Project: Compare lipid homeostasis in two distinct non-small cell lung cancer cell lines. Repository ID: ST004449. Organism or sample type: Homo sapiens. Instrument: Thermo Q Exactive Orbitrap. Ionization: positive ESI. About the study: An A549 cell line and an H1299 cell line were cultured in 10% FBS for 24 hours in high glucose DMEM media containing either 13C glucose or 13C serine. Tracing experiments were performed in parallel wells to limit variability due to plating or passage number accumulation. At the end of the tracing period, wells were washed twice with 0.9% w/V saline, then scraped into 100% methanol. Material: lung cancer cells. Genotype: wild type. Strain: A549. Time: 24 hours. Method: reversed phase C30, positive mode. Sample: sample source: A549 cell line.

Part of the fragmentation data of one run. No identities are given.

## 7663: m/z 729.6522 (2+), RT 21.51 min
384.326 999
105.070 583
412.356 497
401.352 364
131.085 302
386.342 300
385.329 264
429.384 218
117.070 181
402.354 122
355.299 118
387.345 81
122.096 81
145.101 77

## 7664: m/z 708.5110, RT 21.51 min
495.265 999
551.329 501
607.390 418
439.206 267
383.140 153
663.450 105
91.991 104
495.199 59
224.087 54
403.083 52
67.922 46

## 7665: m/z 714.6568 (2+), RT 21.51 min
386.341 999
105.070 411
403.368 159
415.376 79
414.373 73
122.096 56
384.326 49
385.327 37
387.347 22
401.351 22
131.086 21

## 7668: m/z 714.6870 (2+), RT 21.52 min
386.341 999
105.070 459
403.369 163
414.372 90
415.376 68
122.096 65
384.325 48
385.328 41

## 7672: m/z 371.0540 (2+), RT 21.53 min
195.036 999
116.968 476
129.055 177
147.065 107
101.059 97
111.044 84
268.950 65
71.085 51
310.996 48
329.006 37
57.070 32
325.327 32
184.855 29
118.984 28

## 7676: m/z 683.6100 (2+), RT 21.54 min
647.635 999
384.325 945
382.386 913
383.389 642
100.112 630
381.383 433
105.070 274
401.352 262
101.115 178
365.361 174
131.085 174
117.070 161
366.365 154
355.298 123

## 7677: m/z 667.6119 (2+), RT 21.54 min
386.341 999
105.070 860
649.650 571
100.112 556
384.325 472
382.387 376
384.401 362
383.392 329
385.406 284
381.384 230
131.086 187
101.115 177
117.070 111
117.139 109

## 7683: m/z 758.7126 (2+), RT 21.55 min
414.372 999
74.096 823
384.325 719
105.070 491
401.352 396
431.400 195
386.341 193
131.086 131
117.070 74
145.102 74
122.096 68
355.300 63
58.065 62
277.710 55

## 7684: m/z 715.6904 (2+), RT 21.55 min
387.344 999
386.341 919
105.070 634
403.366 169
404.373 164
106.073 139
415.373 124
122.096 71
384.326 68
385.328 59
59.061 44
398.342 40
88.473 39
708.467 38

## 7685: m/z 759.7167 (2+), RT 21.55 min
59.061 999
74.096 673
415.376 439
414.372 327
384.326 312
105.070 310
385.327 259
401.353 140
402.352 107
117.070 93
131.085 82
116.325 76
431.398 76
341.857 68

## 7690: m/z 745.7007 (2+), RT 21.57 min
384.325 999
105.070 619
401.353 588
387.345 541
385.329 440
386.341 438
665.599 240
402.354 213
404.370 181
131.085 178
403.366 155
117.070 155
60.081 154
355.298 144

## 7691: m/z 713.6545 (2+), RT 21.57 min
414.372 999
105.070 672
384.325 588
386.340 223
401.352 176
131.085 164
431.400 104
122.096 84
117.070 82
414.319 69
355.301 58
387.341 47
412.356 45
181.231 39

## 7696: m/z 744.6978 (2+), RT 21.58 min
386.341 999
384.326 761
105.070 585
401.352 474
403.369 357
60.081 150
117.069 132
131.085 121
667.611 110
355.299 103
59.060 87
105.000 82
122.096 80
400.358 73

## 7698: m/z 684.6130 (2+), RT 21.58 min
385.329 999
384.326 809
383.390 568
648.640 500
105.070 452
382.388 415
100.112 354
402.355 347
131.085 323
386.340 235
117.070 225
401.352 223
384.393 204
381.382 146

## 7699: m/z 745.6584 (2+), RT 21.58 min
384.325 999
401.352 511
387.344 508
386.341 439
105.070 399
385.329 363
402.353 195
131.085 159
106.073 138
665.594 134
60.081 129
404.369 122
117.070 106
355.298 99

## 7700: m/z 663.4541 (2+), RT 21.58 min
495.265 999
381.384 913
439.202 549
100.112 476
551.331 369
645.632 249
383.141 239
364.356 194
607.388 128
57.070 68
117.139 65
355.681 58
647.748 57
678.654 52

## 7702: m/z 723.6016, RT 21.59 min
723.599 999
91.998 34
664.245 27
59.060 25
182.888 21
136.085 21
349.130 20
138.847 20
68.071 17

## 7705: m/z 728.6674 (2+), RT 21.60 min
384.326 999
401.352 517
105.070 482
386.342 391
117.069 182
131.085 163
355.299 151
403.368 90
382.385 87
145.101 80
665.597 78
91.991 73
122.096 61
159.117 61

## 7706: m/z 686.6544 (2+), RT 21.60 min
387.344 999
386.341 920
105.070 900
385.329 540
384.325 352
106.073 190
131.085 173
404.371 163
402.355 152
117.070 132
122.096 118
401.352 110
403.368 108
356.303 78

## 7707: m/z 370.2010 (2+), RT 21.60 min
370.201 999
84.081 95
328.153 76
325.328 75
86.060 53
199.189 40
352.189 39
198.185 38
107.049 28
110.097 24
82.511 18
120.791 18
138.088 18
133.065 17

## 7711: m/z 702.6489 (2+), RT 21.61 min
385.329 999
384.325 822
402.355 410
105.070 346
401.351 328
131.085 246
358.310 205
117.070 185
356.302 130
666.601 120
355.299 117
145.101 78
132.089 59
368.302 51

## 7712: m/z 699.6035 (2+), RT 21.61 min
105.070 999
384.325 954
401.353 381
382.310 352
399.337 272
105.000 265
131.086 242
400.357 194
355.298 190
117.070 177
417.347 163
85.101 130
57.070 129
400.314 119

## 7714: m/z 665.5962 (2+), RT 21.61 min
381.383 999
383.399 993
100.112 974
647.644 642
366.372 243
364.357 240
117.138 197
83.085 59
384.325 30
55.054 27
95.085 21

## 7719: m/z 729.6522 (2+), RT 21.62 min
384.326 999
105.070 551
412.357 520
131.085 351
401.352 323
429.384 303
386.341 298
117.070 275
385.329 246
145.101 147
402.355 120
387.344 107
355.298 107
403.371 75

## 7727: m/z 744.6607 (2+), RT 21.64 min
386.341 999
384.325 719
105.070 520
401.352 346
403.368 259
60.081 155
131.085 113
117.070 95
355.298 88
667.608 87
122.096 86
382.309 76
399.336 74
105.000 66

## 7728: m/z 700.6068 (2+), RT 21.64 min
386.341 999
105.070 750
384.327 492
385.328 361
122.096 207
401.356 207
403.369 187
383.310 182
131.086 180
402.353 156
105.000 138
358.310 135
117.070 118
509.644 114

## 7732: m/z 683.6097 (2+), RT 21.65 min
382.386 999
647.635 993
384.325 987
383.390 665
100.112 663
381.383 469
105.070 293
401.352 286
365.359 217
101.115 210
131.085 195
117.070 186
366.364 171
364.356 146

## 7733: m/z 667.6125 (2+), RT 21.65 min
386.341 999
105.070 971
100.112 573
649.650 494
384.326 451
383.392 373
384.402 357
382.387 343
385.405 255
381.384 205
131.085 170
101.115 159
117.138 149
117.070 131

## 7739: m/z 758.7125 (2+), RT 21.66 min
414.373 999
384.325 953
74.096 921
105.070 619
401.353 351
431.402 220
386.338 158
355.300 124
131.085 112
58.065 109
117.070 81
184.073 62
403.369 58
505.228 54

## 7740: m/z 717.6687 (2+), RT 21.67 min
105.070 999
384.325 917
387.344 477
401.352 377
386.342 361
385.329 349
372.326 303
417.347 264
122.096 235
117.070 221
131.086 210
382.307 202
400.321 185
399.335 160

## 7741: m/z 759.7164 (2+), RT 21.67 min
59.061 999
74.096 523
415.376 415
385.328 320
105.070 269
414.373 261
384.325 187
401.351 159
402.357 154
355.300 113
387.344 105
131.086 99
696.656 87
432.402 86

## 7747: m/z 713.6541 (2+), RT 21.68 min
414.372 999
105.070 734
384.325 613
386.341 203
401.353 197
431.398 146
131.085 137
117.069 113
412.356 108
122.096 91
145.101 54
143.085 46
421.896 46
483.053 46

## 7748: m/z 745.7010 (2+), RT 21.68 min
384.325 999
401.353 604
387.344 558
105.070 534
385.329 464
386.342 431
402.356 244
131.086 225
355.298 190
60.081 149
404.370 134
665.592 122
403.366 118
117.070 116

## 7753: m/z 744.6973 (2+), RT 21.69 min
386.341 999
384.325 749
105.070 620
401.352 382
403.368 235
60.081 151
131.085 142
355.297 110
667.609 101
117.070 101
122.096 81
59.061 76
382.310 75
400.355 63

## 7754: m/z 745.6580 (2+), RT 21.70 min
384.326 999
401.353 588
105.070 573
387.345 555
386.342 492
385.329 411
402.355 169
131.085 168
355.300 139
60.081 124
403.368 118
665.591 113
117.070 109
122.096 107

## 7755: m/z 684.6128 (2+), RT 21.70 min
385.329 999
384.325 653
105.070 569
648.639 545
383.389 482
382.387 370
131.085 282
100.112 277
402.356 271
401.352 238
117.070 228
384.392 212
381.382 192
101.115 160

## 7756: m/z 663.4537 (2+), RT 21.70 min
495.266 999
381.383 682
100.112 504
439.202 457
551.329 342
645.625 247
364.358 182
383.139 129
607.389 113
117.138 75
327.077 54
596.481 45
113.322 44
611.252 44

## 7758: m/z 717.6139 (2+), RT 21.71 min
105.070 999
384.325 959
387.344 471
386.341 367
401.352 343
385.328 273
372.327 219
417.346 197
382.311 190
122.096 180
117.070 177
131.086 177
399.336 153
402.355 153

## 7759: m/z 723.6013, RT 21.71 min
723.600 999
495.264 30
59.060 28
59.049 23
355.338 22
91.990 17

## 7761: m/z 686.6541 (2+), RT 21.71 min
387.345 999
105.070 938
386.341 908
385.329 499
384.325 378
131.085 161
106.073 158
403.367 139
402.355 137
404.371 127
117.070 125
401.352 121
122.096 117
356.302 83

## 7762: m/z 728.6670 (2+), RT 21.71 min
384.325 999
105.070 390
401.353 387
386.339 337
131.085 150
117.070 117
665.598 77
145.101 74
355.299 72
403.368 67
647.635 66
383.390 57
143.086 50
122.096 47

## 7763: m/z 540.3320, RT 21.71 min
371.886 999
225.737 817
119.999 816
66.001 693

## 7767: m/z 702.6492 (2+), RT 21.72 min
385.329 999
384.326 784
105.070 414
402.355 398
401.352 324
131.085 244
358.310 202
117.070 196
666.601 147
355.299 132
356.302 125
145.101 96
106.073 61
132.089 59

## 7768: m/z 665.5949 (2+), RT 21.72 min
100.112 999
381.383 997
383.399 965
647.644 701
364.356 233
366.372 226
117.138 197
83.086 56
384.326 34
105.070 21
55.054 20

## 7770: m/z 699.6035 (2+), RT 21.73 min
384.325 999
105.070 789
401.352 400
131.085 324
382.309 301
399.335 236
117.070 235
105.000 222
417.346 169
400.359 167
122.096 166
355.296 158
145.101 150
400.315 112

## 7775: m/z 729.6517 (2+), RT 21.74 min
384.325 999
401.352 541
105.070 519
412.357 501
386.342 405
131.085 340
385.329 292
117.070 291
429.384 271
355.300 175
402.353 146
122.096 117
383.329 113
145.101 103

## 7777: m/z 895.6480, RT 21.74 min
195.036 999
116.968 367
384.325 59
729.762 37
131.854 33
132.891 31

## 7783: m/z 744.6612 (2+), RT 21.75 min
386.341 999
384.326 675
105.070 561
401.352 340
403.367 220
60.081 129
131.085 118
122.096 87
355.299 84
59.060 81
117.070 79
667.607 75
400.359 63
399.337 55

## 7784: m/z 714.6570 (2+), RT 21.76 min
386.341 999
105.070 466
403.368 161
414.371 99
415.377 81
122.096 60
384.326 50
385.328 37
117.070 30
401.352 25

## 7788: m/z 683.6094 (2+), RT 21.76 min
647.635 999
382.386 970
384.325 923
100.112 693
383.389 680
381.383 451
105.070 305
401.352 281
365.359 210
131.085 185
101.115 184
117.070 180
366.364 174
355.298 142

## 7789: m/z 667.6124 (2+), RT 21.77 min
105.070 999
386.341 951
100.112 677
649.651 676
384.326 494
383.393 451
382.387 398
384.402 366
385.406 241
381.384 228
131.086 189
367.374 165
101.115 162
117.138 145

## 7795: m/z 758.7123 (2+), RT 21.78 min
414.373 999
74.096 891
384.326 671
105.070 528
431.398 306
401.351 250
386.342 160
131.085 127
355.299 120
695.653 95
91.998 79
117.069 65
58.065 55
412.357 54

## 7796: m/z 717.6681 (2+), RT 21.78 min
105.070 999
384.326 957
401.352 410
387.344 379
386.341 376
385.330 282
372.325 245
417.346 233
399.337 212
131.085 174
382.307 164
117.070 163
122.096 159
402.356 152

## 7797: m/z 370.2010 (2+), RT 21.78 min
370.200 999
328.153 127
325.329 100
84.081 83
198.185 65
199.189 48
86.060 46
324.326 37
133.065 37
222.112 29
352.190 25
110.096 23
271.896 22
147.080 20

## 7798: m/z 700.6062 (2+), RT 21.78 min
105.069 999
386.341 850
384.325 645
385.328 548
358.311 255
401.360 234
402.356 228
131.086 221
117.070 202
105.000 162
400.357 142
383.317 139
145.101 138
382.310 125

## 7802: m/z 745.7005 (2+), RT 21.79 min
384.325 999
401.354 579
387.344 492
385.329 437
105.070 433
386.341 401
402.354 162
355.298 150
131.085 143
117.070 126
665.593 112
145.101 109
122.096 101
404.371 84

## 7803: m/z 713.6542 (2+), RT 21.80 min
414.372 999
105.070 753
384.325 619
386.339 170
131.085 158
401.352 144
431.399 124
117.070 109
122.096 77
355.300 77
412.358 76
145.101 70
187.149 51
91.996 44

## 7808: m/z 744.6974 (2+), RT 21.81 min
386.341 999
384.326 746
105.070 563
401.351 426
403.367 237
60.081 182
131.085 142
122.096 103
117.070 97
400.357 92
355.298 92
667.609 88
59.061 85
399.335 66

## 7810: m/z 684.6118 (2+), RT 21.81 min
385.329 999
384.326 686
105.070 620
648.637 596
382.387 453
383.390 380
100.112 330
401.353 279
402.357 266
131.085 234
384.393 192
117.070 189
381.382 161
101.115 148

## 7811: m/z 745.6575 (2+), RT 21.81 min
384.325 999
401.352 632
387.345 589
386.342 431
105.070 410
385.328 333
402.354 189
131.085 184
355.299 132
404.371 116
117.070 115
60.081 115
665.593 110
403.366 100

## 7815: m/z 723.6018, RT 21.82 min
723.600 999
91.998 40
534.034 28
59.049 26
253.799 24
163.890 21
97.872 18
131.054 18
72.892 17
52.040 16

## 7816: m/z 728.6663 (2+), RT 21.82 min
384.326 999
401.352 469
386.340 392
105.070 349
131.085 179
355.300 160
117.070 130
665.595 122
647.637 75
367.298 70
187.147 54
403.366 50
382.387 47
122.097 47

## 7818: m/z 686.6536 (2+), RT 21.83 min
387.344 999
386.341 890
105.070 848
385.329 512
384.325 348
402.356 177
106.073 171
131.085 159
404.371 149
403.368 114
117.070 113
122.096 111
401.352 101
356.302 83

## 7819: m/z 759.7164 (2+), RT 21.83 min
59.061 999
74.096 671
415.376 491
105.070 400
385.327 369
414.375 326
384.326 315
401.353 180
386.340 157
402.355 141
432.398 111
550.708 110
431.398 89
714.940 82

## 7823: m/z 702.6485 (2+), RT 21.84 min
385.329 999
384.325 841
105.070 429
402.355 419
401.352 408
131.085 233
358.310 200
117.070 177
355.299 127
356.302 126
666.598 112
145.101 96
106.073 61
132.089 61

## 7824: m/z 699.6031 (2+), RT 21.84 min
384.325 999
105.070 803
382.310 372
401.353 311
399.335 287
400.358 239
131.086 174
105.000 173
417.345 168
117.070 151
122.097 137
91.998 130
400.314 112
355.300 107

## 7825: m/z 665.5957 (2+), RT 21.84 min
100.112 999
383.399 988
381.383 987
647.644 642
364.356 237
366.372 222
117.139 212
83.085 56
384.325 33
105.070 26
55.054 21

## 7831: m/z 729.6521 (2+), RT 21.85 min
384.325 999
412.356 583
105.070 530
401.353 372
386.341 350
385.329 311
429.386 279
117.070 270
131.085 253
355.298 132
145.101 128
387.344 126
402.355 120
383.328 99

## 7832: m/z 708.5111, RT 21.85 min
495.266 999
551.328 593
607.389 381
439.203 378
383.138 101
634.794 69
381.383 59
465.244 58
262.837 56
240.736 55
108.078 50
85.996 47
95.057 45

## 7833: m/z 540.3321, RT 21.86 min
115.190 999
174.306 950
345.765 890
209.615 868
111.531 836
155.312 822
170.508 819
77.495 815
103.618 796
140.438 784
88.917 747
63.464 740
60.105 628

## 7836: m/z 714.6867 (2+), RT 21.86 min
386.341 999
105.070 468
403.367 164
415.375 104
414.372 80
122.096 66
385.331 55
384.324 51
91.992 23

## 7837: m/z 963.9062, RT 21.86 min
381.383 999
645.628 905
100.112 412
364.357 238
645.524 48
117.138 47
697.102 28
214.922 25
630.421 24
327.684 23
67.929 21
98.978 20

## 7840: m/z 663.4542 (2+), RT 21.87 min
495.265 999
381.383 628
439.202 543
100.112 343
551.329 277
383.138 202
364.355 189
645.627 145
117.138 114
607.388 109
57.070 80
519.589 48
352.801 45
259.132 43

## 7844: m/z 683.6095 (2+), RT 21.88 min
647.635 999
382.387 903
384.326 890
100.112 632
383.389 583
381.383 384
105.070 308
401.352 269
131.085 199
365.361 193
101.115 183
117.070 131
355.300 123
366.364 122

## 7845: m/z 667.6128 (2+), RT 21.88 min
386.341 999
105.070 806
100.112 704
384.326 508
649.653 492
383.393 395
384.401 363
382.387 353
385.407 236
381.381 232
131.086 167
101.116 165
117.139 132
117.070 117

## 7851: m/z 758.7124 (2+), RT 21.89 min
414.373 999
74.096 835
384.326 733
105.070 420
401.353 354
431.398 239
386.343 196
131.086 122
58.065 86
117.070 85
412.356 81
355.297 67
695.640 64
140.872 53

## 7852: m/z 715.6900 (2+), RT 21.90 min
387.345 999
386.341 830
105.070 646
106.073 173
404.372 163
403.368 135
384.324 102
122.097 90
415.373 81
398.339 70
59.061 68
74.096 53
324.094 53
416.380 52

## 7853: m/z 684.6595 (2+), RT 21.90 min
385.329 999
384.325 638
105.070 610
383.390 426
648.639 418
382.386 413
100.112 381
131.085 295
402.354 280
117.069 263
386.341 228
401.352 216
384.391 185
101.116 154

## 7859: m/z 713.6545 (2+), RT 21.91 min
414.373 999
105.070 675
384.326 546
386.340 250
401.352 211
131.085 184
431.398 145
355.298 112
117.070 85
122.096 81
412.358 64
145.101 53
387.344 49
503.427 45

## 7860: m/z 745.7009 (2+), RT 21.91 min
384.325 999
401.353 633
105.070 531
387.344 526
386.341 467
385.329 393
402.355 210
117.069 193
60.081 130
355.298 123
131.086 118
665.593 112
404.371 110
403.369 90

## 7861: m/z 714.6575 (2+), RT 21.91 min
386.341 999
105.070 431
403.368 156
415.377 88
414.372 77
384.326 72
122.096 64
385.328 59
358.309 27
131.086 27
401.351 24
387.345 22
117.070 21

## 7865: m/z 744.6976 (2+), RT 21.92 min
386.341 999
384.326 699
105.070 562
401.353 361
403.368 217
60.081 167
122.097 119
131.085 116
117.070 106
399.337 93
59.060 83
355.299 82
667.613 77
382.309 67

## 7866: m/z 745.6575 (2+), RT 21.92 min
384.326 999
105.070 608
401.354 595
387.344 543
385.329 528
386.341 528
402.354 212
355.298 177
131.085 151
117.070 138
665.595 137
60.081 127
403.366 116
404.369 97

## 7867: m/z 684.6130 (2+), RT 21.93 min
385.329 999
384.324 771
648.638 619
105.070 574
382.386 432
383.390 424
100.112 302
264.267 245
402.359 232
131.085 231
117.070 208
401.351 202
384.393 157
381.384 144

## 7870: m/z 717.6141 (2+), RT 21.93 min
105.070 999
384.326 961
387.344 440
401.353 382
385.327 371
386.341 352
131.086 301
372.324 298
417.348 292
122.096 251
399.338 196
382.308 188
400.320 147
402.354 142

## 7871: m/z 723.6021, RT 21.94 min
723.601 999
59.049 34
59.060 31
606.523 24
288.976 24
334.730 23
366.007 22
151.052 21
95.123 20

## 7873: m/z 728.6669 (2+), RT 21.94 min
384.326 999
401.351 468
105.070 430
386.341 275
355.299 146
131.085 137
117.070 122
665.597 85
91.992 69
145.101 67
647.630 61
445.434 56
122.096 45
272.194 44

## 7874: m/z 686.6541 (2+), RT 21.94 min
387.344 999
386.341 906
105.070 891
385.329 559
384.326 372
402.355 187
404.371 178
106.073 175
131.085 161
403.368 141
117.070 130
401.352 107
122.096 96
356.303 80

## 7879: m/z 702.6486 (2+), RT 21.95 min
385.329 999
384.326 870
402.355 439
105.070 432
401.352 369
131.085 245
358.310 201
117.070 188
356.303 158
355.299 132
666.598 113
145.101 91
132.089 81
106.073 75

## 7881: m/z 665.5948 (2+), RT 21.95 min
100.112 999
383.399 944
381.383 927
647.644 621
366.372 234
364.357 226
117.139 197
83.085 56
384.325 47
55.054 24
95.085 21

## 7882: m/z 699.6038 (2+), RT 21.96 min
384.326 999
105.070 765
401.353 345
131.085 245
382.309 244
400.358 244
399.335 231
117.070 199
122.096 170
417.346 155
355.299 144
663.576 127
105.000 117
367.299 89
